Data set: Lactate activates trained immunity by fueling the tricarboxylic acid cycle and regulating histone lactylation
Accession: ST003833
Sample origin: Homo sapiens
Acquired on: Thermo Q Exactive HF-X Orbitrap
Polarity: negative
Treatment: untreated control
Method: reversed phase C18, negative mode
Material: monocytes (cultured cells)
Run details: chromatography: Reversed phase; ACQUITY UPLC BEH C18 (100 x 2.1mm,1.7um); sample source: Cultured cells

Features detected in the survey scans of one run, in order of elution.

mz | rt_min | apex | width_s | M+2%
712.6943 | 0.74 | 3.5e3 | 3 | -
672.9082 | 0.74 | 3.5e3 | 2 | -
915.7061 | 0.74 | 3.4e3 | 2 | -
641.1024 | 0.74 | 3.4e3 | 2 | -
779.7316 | 0.74 | 3.3e3 | 2 | -
888.7101 | 0.74 | 3.2e3 | 2 | -
717.7711 | 0.74 | 3.1e3 | 2 | -
645.9346 | 0.74 | 3.1e3 | 2 | -
728.7943 | 0.74 | 3.0e3 | 2 | -
784.6826 | 0.74 | 2.7e3 | 2 | -
920.6578 | 0.74 | 2.7e3 | 2 | -
904.6846 | 0.74 | 2.7e3 | 2 | -
852.6720 | 0.74 | 2.7e3 | 3 | -
657.0756 | 0.74 | 2.7e3 | 2 | -
714.9385 | 0.74 | 2.7e3 | 2 | -
690.7758 | 0.74 | 2.6e3 | 4 | -
744.7023 | 0.74 | 2.6e3 | 2 | -
874.8761 | 0.74 | 2.5e3 | 2 | -
690.7125 | 0.74 | 2.5e3 | 3 | -
859.7995 | 0.74 | 2.4e3 | 3 | -
806.7468 | 0.74 | 2.4e3 | 3 | -
806.6858 | 0.74 | 2.3e3 | 2 | -
824.8592 | 0.74 | 2.3e3 | 3 | -
661.9091 | 0.74 | 2.2e3 | 2 | -
766.9534 | 0.74 | 2.1e3 | 2 | -
890.8498 | 0.74 | 2.1e3 | 2 | -
849.7174 | 0.74 | 1.9e3 | 2 | -
714.7977 | 0.74 | 1.9e3 | 2 | -
796.6570 | 0.74 | 1.9e3 | 2 | -
826.6671 | 0.74 | 1.8e3 | 2 | -
733.7448 | 0.74 | 1.8e3 | 3 | -
812.7351 | 0.74 | 1.7e3 | 2 | -
725.0645 | 0.74 | 1.7e3 | 2 | -
696.8463 | 0.74 | 1.6e3 | 2 | -
768.7094 | 0.74 | 6.8e3 | 3 | -
700.7204 | 0.74 | 6.0e3 | 3 | -
686.7445 | 0.74 | 5.9e3 | 4 | -
742.7052 | 0.74 | 3.6e3 | 2 | -
710.7574 | 0.74 | 2.7e3 | 3 | -
728.7291 | 0.74 | 2.7e3 | 3 | -
838.6960 | 0.74 | 2.6e3 | 3 | -
790.7123 | 0.74 | 2.5e3 | 4 | -
801.7333 | 0.74 | 1.8e3 | 2 | -
687.0618 | 0.74 | 1.3e3 | 3 | -
654.7344 | 0.75 | 3.8e3 | 3 | -
722.7232 | 0.75 | 3.6e3 | 4 | -
714.6923 | 0.75 | 2.3e3 | 2 | -
701.7970 | 0.75 | 2.1e3 | 4 | -
708.7474 | 0.75 | 1.6e3 | 2 | -
674.8016 | 0.75 | 1.0e3 | 2 | -
740.6949 | 0.75 | 1.0e3 | 2 | -
682.1331 | 1.04 | 7.2e3 | 6 | -
652.0962 | 1.04 | 8.9e2 | 2 | -
644.1275 | 1.06 | 8.2e2 | 2 | -
683.1363 | 1.07 | 1.5e3 | 11 | -
676.0975 | 1.07 | 1.9e3 | 4 | -
677.0579 | 1.08 | 1.2e3 | 5 | -
654.1035 | 1.09 | 1.5e3 | 6 | -
693.0737 | 1.11 | 8.3e2 | 7 | -
662.1052 | 1.12 | 2.0e3 | 3 | -
741.1117 | 1.12 | 9.0e2 | 4 | -
794.1159 | 1.14 | 1.3e3 | 2 | -
687.0553 | 1.18 | 1.2e3 | 3 | -
720.1730 | 1.29 | 1.7e3 | 9 | -
808.1899 | 1.47 | 9.7e2 | 6 | -
740.9753 | 1.60 | 1.1e3 | 3 | -
647.0356 | 1.64 | 9.2e2 | 2 | -
879.1439 | 1.68 | 9.8e2 | 4 | -
756.9931 | 1.72 | 7.7e2 | 6 | -
714.0924 | 1.80 | 8.1e2 | 5 | -
915.2046 | 1.81 | 9.4e2 | 3 | -
764.3109 | 1.82 | 1.3e3 | 11 | -
703.0739 | 1.82 | 8.5e2 | 4 | -
642.9963 | 1.82 | 8.1e2 | 4 | -
817.2262 | 1.83 | 1.6e3 | 11 | -
664.0404 | 1.83 | 1.1e3 | 3 | -
709.0370 | 1.85 | 1.7e3 | 13 | -
785.2899 | 1.85 | 1.1e3 | 6 | -
641.1364 | 1.85 | 8.5e2 | 7 | -
763.3079 | 1.87 | 3.8e3 | 9 | -
750.0785 | 1.88 | 1.2e3 | 4 | -
659.0369 | 1.89 | 9.4e2 | 9 | -
662.0383 | 1.89 | 1.8e3 | 11 | -
787.0244 | 1.89 | 1.4e3 | 16 | -
665.0394 | 1.89 | 1.1e3 | 9 | -
725.0537 | 1.89 | 8.4e2 | 4 | -
657.0640 | 1.90 | 3.1e3 | 24 | -
717.1105 | 1.90 | 1.2e3 | 10 | -
812.2298 | 1.91 | 1.2e3 | 6 | -
642.9960 | 1.91 | 1.1e3 | 4 | -
771.0092 | 1.91 | 1.4e3 | 9 | -
688.1022 | 1.92 | 8.0e2 | 3 | -
763.0450 | 1.93 | 9.8e2 | 6 | -
740.9742 | 1.93 | 1.6e3 | 11 | -
644.8057 | 1.96 | 1.3e3 | 4 | -
772.9655 | 1.96 | 9.5e2 | 2 | -
756.9924 | 1.97 | 1.1e3 | 14 | -
658.0668 | 1.97 | 1.2e3 | 13 | -
848.2088 | 1.97 | 9.7e2 | 4 | -
971.1461 | 1.98 | 1.2e3 | 8 | -
648.7991 | 1.98 | 9.3e2 | 7 | -
646.8016 | 1.99 | 1.5e3 | 6 | -
933.0615 | 1.99 | 1.4e3 | 13 | -
739.0042 | 1.99 | 1.2e3 | 7 | -
771.0087 | 1.99 | 1.2e3 | 3 | -
947.0583 | 1.99 | 1.1e3 | 3 | -
742.5935 | 1.99 | 1.5e3 | 12 | -
697.1516 | 1.99 | 1.3e3 | 11 | -
1010.0587 | 1.99 | 1.1e3 | 11 | -
679.0739 | 2.00 | 1.3e3 | 8 | -
923.1995 | 2.00 | 1.0e3 | 6 | -
689.0032 | 2.01 | 4.2e3 | 22 | -
895.1092 | 2.01 | 3.4e3 | 9 | -
863.1787 | 2.01 | 1.3e3 | 12 | -
726.1229 | 2.01 | 1.2e3 | 7 | -
714.0929 | 2.01 | 1.0e3 | 15 | -
961.1474 | 2.01 | 7.7e2 | 4 | -
735.0088 | 2.01 | 4.9e3 | 11 | -
941.1146 | 2.01 | 2.1e3 | 9 | -
754.9791 | 2.01 | 1.9e3 | 8 | -
647.0355 | 2.01 | 1.5e3 | 7 | -
750.9842 | 2.02 | 5.0e3 | 8 | 97
737.0066 | 2.02 | 3.1e3 | 7 | -
912.0825 | 2.02 | 2.1e3 | 7 | -
884.6217 | 2.02 | 1.9e3 | 8 | -
1021.1652 | 2.02 | 1.6e3 | 9 | -
893.1368 | 2.02 | 1.2e3 | 6 | -
687.0553 | 2.03 | 1.2e4 | 11 | 11
879.1426 | 2.03 | 6.4e3 | 11 | -
696.1485 | 2.03 | 5.5e3 | 9 | -
957.0866 | 2.03 | 3.4e3 | 7 | 39
723.1187 | 2.03 | 2.9e3 | 6 | -
652.0725 | 2.03 | 2.2e3 | 9 | -
849.6766 | 2.03 | 2.2e3 | 9 | -
856.1669 | 2.03 | 2.2e3 | 7 | -
661.0367 | 2.03 | 2.1e3 | 8 | -
909.1752 | 2.03 | 2.1e3 | 15 | -
812.2294 | 2.03 | 1.7e3 | 8 | -
869.1533 | 2.03 | 1.7e3 | 9 | -
901.2176 | 2.03 | 1.6e3 | 2 | -
721.0409 | 2.03 | 1.4e3 | 6 | -
1021.0626 | 2.03 | 1.2e3 | 6 | -
827.2290 | 2.03 | 9.3e2 | 2 | -
978.1221 | 2.03 | 9.2e2 | 4 | -
803.2407 | 2.03 | 3.1e4 | 7 | 9
955.1387 | 2.03 | 3.7e3 | 9 | 24
983.7169 | 2.03 | 2.0e3 | 6 | -
861.1573 | 2.03 | 1.8e3 | 7 | -
876.1353 | 2.03 | 1.5e3 | 7 | -
750.0789 | 2.03 | 1.5e3 | 9 | -
736.0118 | 2.03 | 1.4e3 | 10 | -
678.9743 | 2.03 | 1.1e3 | 20 | -
685.0604 | 2.03 | 8.9e2 | 12 | -
697.0632 | 2.04 | 4.2e3 | 7 | 78
657.0385 | 2.04 | 2.0e3 | 8 | -
833.2074 | 2.04 | 1.5e3 | 9 | -
810.2300 | 2.04 | 1.4e3 | 7 | -
849.1757 | 2.04 | 3.8e3 | 6 | -
671.0807 | 2.04 | 3.7e3 | 20 | -
991.2021 | 2.04 | 2.5e3 | 7 | -
1002.1898 | 2.04 | 2.5e3 | 5 | -
884.1208 | 2.04 | 2.3e3 | 5 | -
723.6202 | 2.04 | 2.3e3 | 6 | -
977.1199 | 2.04 | 2.1e3 | 15 | -
939.1650 | 2.04 | 1.8e3 | 10 | -
701.0573 | 2.04 | 1.5e3 | 8 | -
691.0045 | 2.04 | 1.4e3 | 18 | -
915.1187 | 2.04 | 1.4e3 | 5 | -
707.1451 | 2.04 | 1.4e3 | 6 | -
906.1492 | 2.04 | 1.3e3 | 7 | -
712.0741 | 2.04 | 1.2e3 | 6 | -
1029.1508 | 2.04 | 1.2e3 | 4 | -
809.2483 | 2.04 | 1.1e3 | 4 | -
663.1005 | 2.04 | 1.1e3 | 18 | -
811.2264 | 2.05 | 4.9e3 | 9 | -
911.0795 | 2.05 | 3.4e3 | 14 | -
868.1507 | 2.05 | 3.0e3 | 4 | -
855.1660 | 2.05 | 3.0e3 | 7 | -
857.6627 | 2.05 | 2.8e3 | 5 | -
1009.0565 | 2.05 | 2.4e3 | 16 | -
662.0382 | 2.05 | 1.5e3 | 8 | -
993.0869 | 2.05 | 1.2e3 | 6 | -
714.0715 | 2.05 | 9.3e2 | 9 | -
841.1888 | 2.06 | 2.1e4 | 9 | 11
825.2245 | 2.06 | 7.9e3 | 8 | -
847.2061 | 2.06 | 3.0e3 | 9 | -
663.0371 | 2.06 | 2.7e3 | 11 | 56
1010.1756 | 2.06 | 2.6e3 | 3 | -
715.1323 | 2.06 | 2.5e3 | 5 | -
983.2154 | 2.06 | 1.9e3 | 7 | -
994.2052 | 2.06 | 1.6e3 | 8 | -
975.7308 | 2.06 | 1.6e3 | 5 | -
841.6904 | 2.06 | 1.5e3 | 6 | -
860.1657 | 2.06 | 3.7e3 | 7 | -
1002.6926 | 2.06 | 2.8e3 | 4 | -
660.0376 | 2.06 | 2.2e3 | 7 | -
991.7025 | 2.06 | 2.1e3 | 6 | -
1013.1840 | 2.06 | 1.6e3 | 3 | -
1018.6619 | 2.06 | 1.6e3 | 5 | -
896.1128 | 2.06 | 1.4e3 | 9 | -
734.6101 | 2.06 | 1.3e3 | 9 | -
901.2178 | 2.06 | 8.0e2 | 2 | -
818.2512 | 2.07 | 3.8e3 | 7 | -
880.1460 | 2.07 | 3.3e3 | 5 | -
986.7225 | 2.07 | 9.4e2 | 4 | -
672.0846 | 2.07 | 9.4e2 | 12 | -
1010.6769 | 2.08 | 1.8e3 | 7 | -
862.1593 | 2.08 | 1.3e3 | 5 | -
659.0369 | 2.08 | 1.2e3 | 7 | -
716.1346 | 2.08 | 9.1e2 | 2 | -
860.6663 | 2.08 | 1.6e3 | 4 | -
876.6365 | 2.08 | 1.4e3 | 9 | -
772.1084 | 2.08 | 1.2e3 | 10 | -
703.0734 | 2.08 | 9.5e2 | 6 | -
868.6521 | 2.09 | 1.8e3 | 8 | -
742.0924 | 2.09 | 1.7e3 | 11 | -
856.1997 | 2.09 | 1.2e3 | 7 | -
740.9739 | 2.09 | 1.1e3 | 10 | -
783.0975 | 2.09 | 8.0e2 | 3 | -
655.1166 | 2.10 | 2.6e3 | 8 | -
749.0706 | 2.10 | 1.7e3 | 6 | -
765.0432 | 2.10 | 1.1e3 | 4 | -
719.0355 | 2.10 | 4.6e3 | 16 | -
872.1716 | 2.10 | 2.5e3 | 11 | -
673.0287 | 2.10 | 2.1e3 | 8 | -
690.0060 | 2.10 | 2.0e3 | 3 | -
703.0583 | 2.10 | 1.4e3 | 23 | -
642.9961 | 2.10 | 1.3e3 | 8 | -
648.1458 | 2.10 | 9.9e2 | 6 | -
687.0991 | 2.11 | 3.2e3 | 23 | -
819.2543 | 2.11 | 1.5e3 | 10 | -
736.0111 | 2.11 | 8.4e2 | 3 | -
763.0450 | 2.11 | 8.1e2 | 4 | -
717.1104 | 2.12 | 9.2e2 | 3 | -
771.0107 | 2.12 | 7.8e2 | 2 | -
787.0245 | 2.13 | 1.2e3 | 5 | -
688.1022 | 2.14 | 9.3e2 | 3 | -
650.0937 | 2.15 | 1.2e3 | 3 | -
702.0660 | 2.16 | 1.1e3 | 6 | -
654.1423 | 2.20 | 8.5e2 | 3 | -
734.0468 | 2.20 | 9.2e2 | 4 | -
682.9875 | 2.24 | 7.8e2 | 2 | -
664.1207 | 2.31 | 2.6e3 | 4 | -
738.0634 | 2.39 | 2.8e3 | 5 | -
684.1446 | 2.39 | 8.1e3 | 4 | -
700.1077 | 2.40 | 4.7e3 | 4 | -
706.1261 | 2.40 | 1.6e3 | 3 | -
716.0811 | 2.41 | 1.4e4 | 4 | 11
714.0857 | 2.42 | 8.4e2 | 4 | -
651.1539 | 2.43 | 1.3e3 | 4 | -
943.1189 | 2.43 | 8.6e2 | 4 | -
646.9737 | 2.44 | 8.8e2 | 11 | -
824.0428 | 2.45 | 1.3e3 | 9 | -
887.1132 | 2.45 | 1.1e3 | 6 | -
696.0859 | 2.47 | 7.9e2 | 9 | -
704.9687 | 2.49 | 1.3e3 | 10 | -
688.9961 | 2.49 | 1.0e3 | 10 | -
730.1385 | 2.49 | 2.0e3 | 4 | -
797.1865 | 2.51 | 1.8e3 | 5 | -
814.0877 | 2.51 | 8.9e2 | 6 | -
762.0736 | 2.52 | 1.9e3 | 9 | -
933.1617 | 2.52 | 9.2e2 | 7 | -
830.0616 | 2.52 | 8.6e2 | 5 | -
696.1486 | 2.53 | 1.0e4 | 3 | -
752.1204 | 2.53 | 8.9e2 | 3 | -
813.1582 | 2.53 | 5.9e3 | 4 | 20
678.1120 | 2.53 | 5.4e3 | 8 | -
700.0504 | 2.53 | 2.9e3 | 6 | -
662.1349 | 2.53 | 1.5e3 | 7 | -
811.1632 | 2.53 | 9.2e2 | 6 | -
703.1146 | 2.53 | 9.1e2 | 4 | -
694.0840 | 2.54 | 3.8e3 | 9 | -
746.0987 | 2.54 | 2.3e3 | 10 | -
865.1749 | 2.54 | 2.2e3 | 5 | -
881.1472 | 2.54 | 1.9e3 | 9 | -
684.1291 | 2.54 | 1.8e3 | 6 | -
822.1884 | 2.54 | 1.4e3 | 9 | -
684.0780 | 2.54 | 1.4e3 | 3 | -
1000.2201 | 2.54 | 1.2e3 | 4 | -
932.2318 | 2.55 | 2.3e3 | 3 | -
687.1420 | 2.55 | 1.1e3 | 9 | -
642.9971 | 2.55 | 1.1e3 | 11 | -
670.1038 | 2.59 | 1.1e3 | 4 | -
767.2428 | 2.60 | 1.8e3 | 2 | -
721.1142 | 2.60 | 1.2e3 | 2 | -
821.1605 | 2.61 | 1.9e3 | 2 | -
689.1770 | 2.61 | 1.2e3 | 3 | -
652.0849 | 2.62 | 2.0e3 | 4 | -
728.2353 | 2.63 | 9.3e2 | 5 | -
994.3198 | 2.68 | 1.2e4 | 3 | -
971.3168 | 2.68 | 9.0e3 | 3 | -
998.2761 | 2.68 | 2.2e3 | 2 | -
994.3196 | 2.77 | 3.5e3 | 3 | -
971.3175 | 2.78 | 8.4e3 | 3 | -
994.3193 | 2.87 | 1.0e3 | 4 | -
1015.3246 | 2.89 | 1.7e3 | 3 | -
687.3736 | 2.89 | 1.6e3 | 3 | -
644.1505 | 2.89 | 1.3e3 | 2 | -
971.3178 | 2.91 | 3.4e3 | 2 | -
664.3346 | 2.93 | 2.0e3 | 4 | -
785.4221 | 2.94 | 1.1e3 | 2 | -
743.2630 | 2.99 | 1.3e3 | 8 | -
701.2156 | 3.01 | 9.2e2 | 4 | -
648.9074 | 3.02 | 3.9e3 | 5 | 62
646.9107 | 3.03 | 2.1e3 | 5 | -
652.9017 | 3.03 | 1.6e3 | 4 | -
670.2164 | 3.06 | 3.0e3 | 4 | -
738.2049 | 3.06 | 9.4e2 | 2 | -
723.1457 | 3.06 | 1.1e3 | 4 | -
793.4160 | 3.08 | 1.9e3 | 3 | -
671.2195 | 3.08 | 1.5e3 | 3 | -
971.3163 | 3.08 | 1.4e3 | 3 | -
663.1901 | 3.08 | 1.3e3 | 4 | -
665.1851 | 3.09 | 1.9e4 | 3 | 8
705.0478 | 3.09 | 2.6e3 | 4 | -
717.2018 | 3.09 | 2.4e3 | 3 | -
674.1066 | 3.09 | 2.0e3 | 4 | -
863.1342 | 3.09 | 1.9e3 | 2 | -
650.2166 | 3.09 | 1.9e3 | 3 | -
689.1217 | 3.09 | 1.5e3 | 5 | -
801.1628 | 3.09 | 1.4e3 | 4 | -
655.2297 | 3.09 | 1.2e3 | 4 | -
733.1741 | 3.10 | 4.0e3 | 3 | -
649.2129 | 3.10 | 2.7e3 | 4 | -
643.0758 | 3.10 | 2.0e3 | 4 | -
891.2603 | 3.10 | 1.5e3 | 4 | -
795.1457 | 3.10 | 1.1e3 | 4 | -
785.1472 | 3.10 | 1.1e3 | 2 | -
656.2334 | 3.10 | 9.5e2 | 2 | -
703.0158 | 3.10 | 9.1e2 | 2 | -
773.0365 | 3.10 | 8.0e2 | 4 | -
745.3786 | 3.12 | 1.5e3 | 4 | -
958.1745 | 3.17 | 5.6e3 | 3 | 20
980.1555 | 3.18 | 1.4e3 | 2 | -
646.2547 | 3.28 | 1.4e3 | 4 | -
680.2883 | 3.29 | 9.1e2 | 3 | -
942.2552 | 3.29 | 2.2e3 | 3 | -
698.2881 | 3.30 | 1.8e3 | 6 | -
873.8843 | 3.31 | 1.8e3 | 4 | -
642.3256 | 3.31 | 9.5e2 | 4 | -
666.1468 | 3.31 | 1.3e3 | 3 | -
697.2849 | 3.33 | 5.3e3 | 5 | -
690.3158 | 3.33 | 1.5e3 | 7 | -
1029.9843 | 3.33 | 1.3e3 | 3 | -
704.1036 | 3.33 | 8.9e2 | 2 | -
798.1351 | 3.34 | 1.3e3 | 10 | -
699.3731 | 3.37 | 1.9e3 | 4 | -
813.4172 | 3.37 | 1.3e3 | 4 | -
663.1332 | 3.39 | 1.0e3 | 3 | -
971.3168 | 3.43 | 8.9e2 | 4 | -
951.9356 | 3.45 | 8.0e3 | 2 | -
702.3476 | 3.48 | 9.4e2 | 4 | -
640.3348 | 3.49 | 1.8e3 | 6 | -
644.2933 | 3.49 | 1.7e3 | 3 | -
646.2878 | 3.50 | 1.3e3 | 4 | -
650.7948 | 3.50 | 9.3e2 | 4 | -
689.3239 | 3.51 | 9.5e2 | 2 | -
869.2211 | 3.52 | 3.8e3 | 4 | -
836.9010 | 3.54 | 2.0e3 | 4 | -
759.3704 | 3.56 | 2.0e3 | 4 | -
829.4001 | 3.56 | 1.5e3 | 3 | -
1029.9842 | 3.61 | 2.2e4 | 3 | -
782.1401 | 3.61 | 2.8e3 | 4 | -
1041.4753 | 3.61 | 1.8e3 | 5 | -
712.3431 | 3.61 | 9.7e2 | 2 | -
680.3424 | 3.62 | 9.8e2 | 3 | -
773.3287 | 3.63 | 1.1e3 | 4 | -
674.3240 | 3.64 | 3.8e3 | 4 | -
672.3350 | 3.64 | 1.3e3 | 2 | -
735.1565 | 3.65 | 1.3e3 | 3 | -
675.3270 | 3.66 | 8.9e2 | 4 | -
713.1745 | 3.67 | 9.8e3 | 5 | -
1012.0006 | 3.69 | 1.6e3 | 7 | -
890.0907 | 3.71 | 2.0e4 | 6 | 9
874.1261 | 3.71 | 9.2e3 | 6 | -
896.0342 | 3.71 | 5.4e3 | 6 | 38
908.0665 | 3.71 | 3.9e3 | 7 | -
912.0766 | 3.71 | 2.2e3 | 6 | -
901.0709 | 3.71 | 2.1e3 | 6 | -
943.0519 | 3.71 | 1.9e3 | 4 | -
856.0961 | 3.71 | 1.7e3 | 3 | -
928.0442 | 3.71 | 9.5e3 | 6 | 13
968.0338 | 3.71 | 7.4e3 | 5 | -
861.0614 | 3.71 | 7.0e3 | 5 | -
990.0155 | 3.71 | 6.1e3 | 7 | -
952.0620 | 3.71 | 4.5e3 | 5 | -
920.0807 | 3.71 | 3.7e3 | 5 | -
963.0906 | 3.71 | 3.7e3 | 5 | -
864.0971 | 3.71 | 2.5e3 | 7 | -
942.1031 | 3.71 | 2.2e3 | 4 | -
857.0496 | 3.71 | 2.1e3 | 4 | -
912.0360 | 3.71 | 2.1e3 | 5 | -
940.0016 | 3.71 | 1.8e3 | 6 | -
986.0047 | 3.71 | 1.6e3 | 4 | -
858.1532 | 3.71 | 1.4e3 | 5 | -
997.0355 | 3.71 | 1.3e3 | 3 | -
837.0691 | 3.71 | 1.3e3 | 5 | -
832.1317 | 3.71 | 1.0e3 | 2 | -
958.0361 | 3.72 | 4.5e3 | 4 | -
926.0953 | 3.72 | 4.4e3 | 5 | -
